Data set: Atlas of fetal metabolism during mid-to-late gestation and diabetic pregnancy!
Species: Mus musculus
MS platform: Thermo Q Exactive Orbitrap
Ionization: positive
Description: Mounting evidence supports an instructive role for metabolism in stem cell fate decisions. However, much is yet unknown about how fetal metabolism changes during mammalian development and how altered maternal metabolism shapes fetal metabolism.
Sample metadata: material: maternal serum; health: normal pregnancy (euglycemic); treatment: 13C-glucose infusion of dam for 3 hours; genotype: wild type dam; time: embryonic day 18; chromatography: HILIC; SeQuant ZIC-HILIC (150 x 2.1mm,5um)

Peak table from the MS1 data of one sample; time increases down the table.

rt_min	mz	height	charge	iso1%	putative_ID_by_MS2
1.55	281.1396	3.6e5	-	-
1.55	336.9010	3.5e5	-	-
1.55	301.3197	3.5e5	-	-
1.55	322.1927	3.4e5	-	-
1.60	282.2778	6.3e8	1	20
1.60	563.5486	3.2e8	1	40
1.60	561.5333	1.0e8	1	41
1.60	559.5178	1.1e7	1	39
1.60	284.2934	6.3e6	1	21
1.60	535.5178	6.1e6	1	40
1.60	566.5651	3.8e6	1	22
1.60	265.2515	3.2e6	1	22
1.60	280.2115	2.3e6	1	16
1.60	280.2786	1.8e6	-	-
1.60	387.1913	1.8e6	-	-
1.60	617.5954	1.7e6	1	39
1.60	280.3872	1.5e6	-	-
1.60	280.3095	1.5e6	-	-
1.60	756.5507	1.2e6	1	58
1.60	247.2410	1.1e6	-	-
1.60	70.5687	1.1e6	-	-
1.60	416.2263	1.0e6	-	-
1.60	280.2754	9.8e5	-	-
1.60	280.1419	9.6e5	1	25
1.60	593.5945	9.1e5	1	50
1.60	295.2730	7.1e5	-	-
1.60	140.8853	6.6e5	-	-
1.60	563.2063	6.4e5	-	-
1.60	283.3293	6.4e5	-	-
1.60	280.3267	5.7e5	-	-
1.60	837.6102	5.3e5	-	-
1.60	142.1221	5.2e5	-	-
1.60	105.0687	4.8e5	-	-
1.60	347.2892	4.5e5	-	-
1.60	404.1181	4.5e5	-	-
1.60	557.5023	4.2e5	-	-
1.60	522.2466	4.2e5	-	-
1.60	71.0850	4.0e5	-	-
1.60	294.2052	3.9e5	-	-
1.60	308.2937	3.8e5	-	-
1.60	300.2885	3.5e5	-	-
1.60	280.1960	3.3e5	-	-
1.60	256.2184	3.1e5	-	-
1.60	141.1363	3.0e5	-	-
1.60	438.3774	3.0e5	-	-
1.60	449.1473	3.0e5	-	-
1.65	280.2625	2.5e8	1	19
1.65	404.2052	6.0e7	1	27	C22H30NO6+
1.65	537.5334	4.0e7	1	40	C34H69N2O2+
1.65	299.3044	3.3e7	1	19	C18H39N2O+
1.65	297.2888	3.1e7	1	19
1.65	256.2625	2.9e7	1	18	Palmitamide, C16H33NO [M+H]+
1.65	387.1787	1.8e7	1	22
1.65	298.2728	1.1e7	1	22
1.65	263.2360	8.2e6	1	18	C18H31O+
1.65	278.2470	7.7e6	1	18
1.65	296.2571	6.9e6	1	20
1.65	282.1486	3.1e6	1	23
1.65	282.4000	2.8e6	1	26
1.65	563.5025	2.1e6	1	38
1.65	485.3566	1.3e6	1	26
1.65	282.2438	1.2e6	-	-
1.65	563.1853	1.2e6	2	105
1.65	563.8936	1.0e6	-	-
1.65	282.2522	8.3e5	-	-
1.65	362.7574	7.8e5	2	55
1.65	184.1689	6.9e5	-	-
1.65	418.1842	5.8e5	-	-
1.65	279.1582	5.7e5	-	-
1.65	70.0649	5.4e5	-	-
1.65	261.2202	5.2e5	-	-
1.65	561.5784	5.0e5	-	-
1.65	430.2014	4.9e5	-	-
1.65	561.1782	4.9e5	-	-
1.65	254.2470	4.8e5	-	-
1.65	212.2001	4.7e5	-	-
1.65	341.3149	4.5e5	-	-
1.65	196.1689	4.4e5	-	-
1.65	165.1631	4.2e5	-	-
1.65	561.8827	3.8e5	-	-
1.65	91.2866	3.7e5	-	-
1.65	182.1534	3.3e5	-	-
1.69	243.1820	7.6e6	2	25
1.69	419.1684	4.9e6	1	27	C22H27O8+
1.69	282.3329	4.4e6	1	20
1.69	420.1999	4.0e6	1	24
1.69	283.1164	2.8e6	1	19
1.69	294.2415	2.7e6	1	26
1.69	316.2105	2.2e6	1	15
1.69	403.1736	2.1e6	-	-
1.69	280.3170	1.9e6	1	19
1.69	314.2676	1.7e6	1	20
1.69	245.2254	1.6e6	-	-
1.69	282.2150	1.5e6	-	-
1.69	511.5184	1.3e6	1	46
1.69	267.1216	1.2e6	-	-
1.69	282.3083	1.2e6	-	-
1.69	526.2904	1.1e6	1	43
1.69	270.2417	1.0e6	-	-
1.69	282.3032	9.9e5	-	-
1.69	404.1772	9.5e5	-	-
1.69	272.1848	9.3e5	-	-
1.69	312.2520	9.3e5	-	-
1.69	310.2365	8.6e5	-	-
1.69	502.2909	7.8e5	-	-
1.69	563.5120	7.7e5	-	-
1.69	198.1846	7.5e5	-	-
1.69	668.4498	7.3e5	1	37
1.69	564.7054	6.7e5	-	-
1.69	507.4869	6.3e5	-	-
1.69	280.2831	5.9e5	-	-
1.69	561.6841	5.8e5	-	-
1.69	255.1580	5.8e5	-	-
1.69	83.0850	5.7e5	-	-
1.69	280.2288	5.2e5	-	-
1.69	400.3406	4.3e5	-	-
1.69	278.1848	3.7e5	-	-
1.69	291.2420	3.4e5	-	-
1.69	247.2315	3.4e5	-	-
1.69	488.3570	3.3e5	-	-
1.74	524.3692	2.3e7	1	30	LPC 18:0, C26H54NO7P [M+H]+
1.74	544.3377	6.9e6	1	33	LPC 20:4, C28H50NO7P [M+H]+
1.74	568.3374	6.1e6	1	35	LPC 22:6, C30H50NO7P [M+H]+
1.74	509.5021	3.4e6	1	35
1.74	228.2313	3.2e6	1	15
1.74	436.1948	3.1e6	1	28
1.74	316.2833	2.3e6	1	19
1.74	401.1578	1.8e6	1	24
1.74	200.2002	1.7e6	1	18
1.74	481.4710	1.5e6	1	37
1.74	280.1354	1.4e6	-	-
1.74	188.1274	8.3e5	-	-
1.74	242.1740	8.2e5	-	-
1.74	276.2315	6.3e5	-	-
1.74	119.0484	6.2e5	-	-
1.74	292.2258	5.8e5	-	-
1.74	251.1796	5.4e5	-	-
1.74	328.2468	4.8e5	-	-
1.74	451.1621	4.6e5	-	-
1.74	91.2856	4.4e5	-	-
1.74	388.1946	3.9e5	-	-
1.74	262.1638	3.9e5	-	-
1.74	153.0904	3.8e5	-	-
1.74	508.4899	3.8e5	-	-
1.74	432.2365	3.7e5	-	-
1.74	991.6680	3.5e5	-	-
1.74	404.4187	3.1e5	-	-
1.79	496.3378	4.7e7	1	28	LPC 16:0, C24H50NO7P [M+H]+
1.79	520.3379	1.5e7	1	32	LPC 18:2, C26H50NO7P [M+H]+
1.79	163.1323	6.2e6	1	9
1.79	258.2782	5.5e6	1	17
1.79	522.3549	3.6e6	1	30
1.79	180.1588	1.8e6	-	-
1.79	454.2914	1.2e6	1	32
1.79	482.3226	9.4e5	-	-
1.79	360.2001	8.1e5	-	-
1.79	282.4086	7.5e5	-	-
1.79	542.3213	6.8e5	1	44
1.79	546.3532	4.4e5	-	-
1.79	121.0636	3.9e5	-	-
1.79	330.2624	3.8e5	-	-
1.79	518.3207	3.7e5	-	-
1.79	434.1793	3.4e5	-	-
1.84	230.2470	1.2e7	1	13
1.84	171.1486	1.7e6	-	-
1.84	282.2206	1.0e6	-	-
1.84	186.1481	8.8e5	-	-
1.84	494.3223	7.4e5	-	-
1.84	510.3534	7.2e5	-	-
1.84	109.1011	6.3e5	-	-
1.84	283.4111	5.5e5	-	-
1.84	478.2910	5.0e5	-	-
1.84	105.0699	3.8e5	-	-
1.84	271.1770	3.7e5	-	-
1.84	244.1901	3.5e5	-	-
1.84	172.1690	3.1e5	-	-
1.84	468.3072	3.0e5	-	-
1.88	135.1012	5.8e6	1	6
1.88	172.1326	4.2e6	1	8	C9H18NO2+
1.88	241.1901	3.4e6	1	15
1.88	229.1903	1.2e6	-	-
1.88	152.1276	1.2e6	-	-
1.88	170.1533	7.5e5	-	-
1.88	363.2148	5.8e5	-	-
1.88	345.2045	4.5e5	-	-
1.88	282.3474	4.0e5	-	-
1.88	264.2078	3.8e5	-	-
1.88	188.1639	3.3e5	-	-
1.88	179.0631	3.2e5	-	-
1.93	221.1690	2.7e6	2	27
1.93	190.1432	1.1e6	-	-
1.93	347.2201	7.8e5	-	-
1.93	215.1746	7.3e5	-	-
1.93	533.3237	6.1e5	-	-
1.93	155.1060	4.7e5	-	-
1.93	280.2059	3.7e5	-	-
1.93	282.3219	3.6e5	-	-
1.93	274.1639	3.1e5	-	-
1.93	449.1427	3.1e5	-	-
1.93	250.1640	3.0e5	-	-
1.98	192.1589	1.4e8	1	10	Triisopropanolamine, C9H21NO3 [M+H]+
1.98	201.1591	5.4e7	1	11
1.98	302.1949	9.1e6	1	16
1.98	184.1327	4.1e6	-	-
1.98	256.1299	3.2e6	-	-
1.98	174.1483	1.8e6	1	10
1.98	256.1744	1.6e6	-	-
1.98	156.1377	9.4e5	-	-
1.98	275.1415	6.9e5	-	-
1.98	158.1170	5.2e5	-	-
1.98	285.1320	5.2e5	-	-
1.98	88.0752	4.9e5	-	-
1.98	380.2543	4.1e5	-	-
1.98	202.1432	3.4e5	-	-
1.98	216.1588	3.4e5	-	-
1.98	218.1552	3.2e5	-	-
1.98	193.1555	3.0e5	-	-
2.02	247.1656	1.1e6	-	-
2.02	301.1269	8.1e5	-	-
2.02	282.2475	3.2e5	-	-
2.07	114.0913	1.3e6	1	8
2.07	304.2597	1.2e6	1	16
2.07	187.1435	1.1e6	-	-
2.07	302.2443	6.5e5	1	20
2.12	171.1122	1.5e6	-	-	C8H15N2O2+
2.12	194.0804	5.3e5	-	-
2.17	198.0519	3.2e6	1	5
2.17	151.0960	1.9e6	1	7
2.17	462.2962	3.5e5	-	-
2.22	181.0254	2.0e6	1	7
2.22	168.1225	1.1e6	1	8
2.22	282.3082	3.3e5	-	-
2.27	385.3408	4.3e5	1	26
2.27	313.3199	3.2e5	-	-
2.32	208.1537	1.5e6	1	9	C9H22NO4+
2.32	118.0861	9.6e5	-	-	C5H12NO2+
2.32	342.3099	3.7e5	-	-
2.43	188.1275	7.4e5	-	-
2.48	247.1068	6.3e5	1	18
2.53	202.1795	3.5e6	1	12
2.53	162.0578	1.1e6	-	-	C6H12NO2S+
2.58	123.0551	1.2e7	1	7	C6H6N2O [M+H]+
2.58	282.4033	5.5e5	1	19
2.58	404.3256	3.0e5	1	31
2.68	153.0654	6.2e6	1	8	C7H8N2O2 [M+H]+
2.68	304.2985	3.9e5	1	23
2.73	148.0422	2.9e6	1	6	C5H10NO2S+
2.73	180.0649	3.2e5	1	12
2.78	146.0266	2.9e6	1	6	C5H8NO2S+
2.78	190.0857	3.2e5	1	14
3.25	206.0804	8.2e5	1	12	Indolelactic acid, C11H11NO3 [M+H]+
3.45	134.0597	1.8e6	1	8
3.45	134.0267	1.3e6	1	5
3.45	220.1172	7.2e5	1	10	pantothenic acid, C9H17NO5 [M+H]+
3.56	173.0916	4.8e5	1	8
3.67	239.1381	4.2e5	-	-
3.73	166.0857	9.1e6	-	-
3.73	258.1690	4.5e5	1	13
3.78	218.1379	2.9e5	1	14
3.83	114.0661	7.4e6	1	5
3.83	192.0682	4.4e5	1	8	C7H14NO3S+
3.89	141.0654	4.1e6	1	7	C6H9N2O2+
3.89	158.1171	2.7e6	1	8
3.89	132.0652	6.8e5	1	7	C5H10NO3+
3.89	166.0618	3.0e5	1	10
3.94	166.0856	3.1e7	1	10	C9H12NO2+
3.94	114.0551	3.0e5	1	7
3.99	120.0806	3.6e6	1	8	C8H10N+
3.99	377.1724	3.9e5	1	19
3.99	166.1430	3.0e5	1	10
3.99	166.1094	3.0e5	1	10
4.15	104.0707	1.0e6	-	-
4.15	132.0653	5.5e5	-	-
4.20	137.0804	1.4e6	1	6
4.20	154.1069	4.7e5	1	5
4.25	88.0760	9.3e5	1	5
4.31	86.0967	1.2e6	1	8
4.31	112.0505	8.1e5	1	4
4.31	132.0841	3.7e5	-	-
4.36	132.1015	4.9e7	1	0
4.36	144.1014	6.9e6	1	7
4.36	133.1048	3.4e6	1	3
4.36	228.0969	7.2e5	1	11
4.36	343.1882	4.4e5	1	16
4.41	217.0674	8.2e5	1	8
4.41	132.1067	3.3e5	-	-
4.46	209.0912	7.4e5	1	11	Kynurenine, C10H12N2O3 [M+H]+
4.46	234.0761	7.3e5	1	9
4.46	204.1987	3.8e5	1	10
4.52	204.1223	5.0e7	1	10	C9H18NO4+
4.52	132.0848	5.1e5	-	-
4.52	198.0867	5.0e5	1	8	N-Acetylhistidine, C8H11N3O3 [M+H]+
4.52	76.0761	4.3e5	-	-
4.57	121.0718	1.2e7	1	11
4.57	204.1527	4.2e5	1	11
4.57	204.0462	3.6e5	1	9
4.62	132.1172	4.9e5	-	-
4.62	132.0613	4.3e5	-	-
4.62	204.1143	3.2e5	-	-
4.67	118.0861	2.8e7	-	-
4.67	86.0967	1.7e6	-	-
4.67	132.1425	5.1e5	1	8
4.72	132.1195	3.7e5	-	-
4.72	204.1569	2.9e5	1	10
4.77	132.0965	3.2e5	-	-
4.77	132.0974	3.1e5	-	-
4.83	119.0894	1.8e6	-	-
4.83	118.0716	4.0e5	1	6
4.83	132.0618	3.9e5	1	8
4.83	118.0992	3.6e5	1	6
4.88	133.0313	1.1e6	1	6
4.88	118.0526	3.9e5	-	-
4.88	118.0727	3.8e5	1	6
4.93	150.0578	1.5e7	1	6	Methionine, C5H11NO2S [M+H]+
4.93	189.0863	7.9e5	1	19
4.93	248.1482	5.4e5	1	11
4.93	132.0854	3.8e5	-	-
4.93	118.1207	3.3e5	1	5
4.93	146.0595	3.1e5	1	16
4.98	227.0781	1.4e6	1	13
4.98	243.0520	5.4e5	1	11
5.08	205.0964	1.9e7	1	12	C11H13N2O2+
5.08	188.0700	7.0e6	1	12
5.08	409.1852	2.3e6	1	22	C22H25N4O4+
5.08	138.0545	2.0e6	1	8
5.08	146.0595	5.2e5	1	10
5.14	134.1171	2.3e6	1	6
5.19	416.1832	7.6e5	1	18
5.29	201.0516	7.3e6	1	5
5.29	405.1404	2.9e6	1	17
5.29	332.1454	1.9e6	1	12
5.29	223.0333	1.3e6	1	6
5.29	139.0498	1.1e6	1	7
5.29	350.1017	9.0e5	1	12
5.29	401.0956	4.9e5	1	13
5.29	218.0780	4.1e5	1	6
5.34	423.0773	9.5e5	1	11
5.34	304.1142	5.1e5	1	11
5.34	434.1201	3.8e5	1	16
5.34	244.0918	3.5e5	1	10
5.39	148.0963	1.4e6	1	6
5.44	318.1298	3.0e6	1	11
5.44	104.0707	2.3e6	1	4
5.49	170.0918	4.3e6	1	8	C7H12N3O2+
5.49	118.0997	4.8e5	1	6
5.49	175.0708	4.3e5	1	13
5.49	330.1297	3.7e5	1	12
5.55	118.0861	3.7e7	1	0
5.55	130.0859	2.8e6	1	8	C6H12NO2+
5.55	119.0894	2.1e6	1	2
5.55	72.0812	1.2e6	1	5
5.55	329.1725	4.5e5	1	14
5.55	127.0499	3.7e5	1	6
5.75	316.1141	3.9e5	1	12
5.81	116.0851	6.2e5	1	9
5.81	116.0662	4.3e5	1	5
5.81	70.0656	4.1e5	1	8
5.81	116.0671	3.9e5	1	6
5.86	116.0705	6.3e7	1	0
5.86	327.1569	1.1e6	1	14
5.86	189.1227	7.7e5	1	9
5.91	117.0738	4.8e6	1	6
5.91	116.0838	7.8e5	1	7
5.91	116.1034	7.5e5	1	8
5.91	231.1330	7.2e5	1	16	C10H19N2O4+
5.91	116.0578	6.2e5	1	9
5.91	116.0748	4.4e5	1	11
5.91	248.1230	4.3e5	1	13
5.96	116.1041	6.3e5	1	9
5.96	116.0385	5.2e5	1	7
6.02	162.1118	1.1e7	-	-	C7H16NO3+
6.02	160.1326	7.9e6	1	8
6.02	133.0604	3.5e6	1	5
6.02	115.0502	9.8e5	-	-
6.02	116.0569	6.9e5	1	8
6.02	116.0376	5.0e5	1	8
6.07	182.0806	7.7e6	1	10	Tyrosine, C9H11NO3 [M+H]+
6.07	136.0752	5.5e5	1	8	C8H10NO+
6.07	146.0807	4.8e5	1	7
6.13	122.0809	1.7e6	1	4
6.13	165.0540	5.5e5	1	8
6.13	970.2523	3.5e5	3	102
6.13	970.6974	3.3e5	1	21
6.13	161.0915	3.1e5	1	19
6.18	162.0889	4.7e5	1	7
6.18	162.1662	4.2e5	1	7
6.18	970.3636	4.1e5	1	23
6.18	162.1049	3.5e5	-	-
6.18	160.1102	3.0e5	1	8
6.23	162.1118	4.3e7	1	8	C7H16NO3+
6.23	160.1327	2.8e7	1	9
6.23	104.0707	1.2e6	-	-
6.28	146.1171	1.2e6	1	8	C7H16NO2+
6.28	191.1020	1.1e6	1	7	C7H15N2O4+
6.28	166.0526	8.4e5	1	5
6.28	234.0761	7.9e5	-	-
6.28	203.1383	4.3e5	1	10
6.34	175.1072	3.7e6	1	7
6.34	197.0890	3.3e5	1	8
6.45	104.0707	1.8e6	-	-
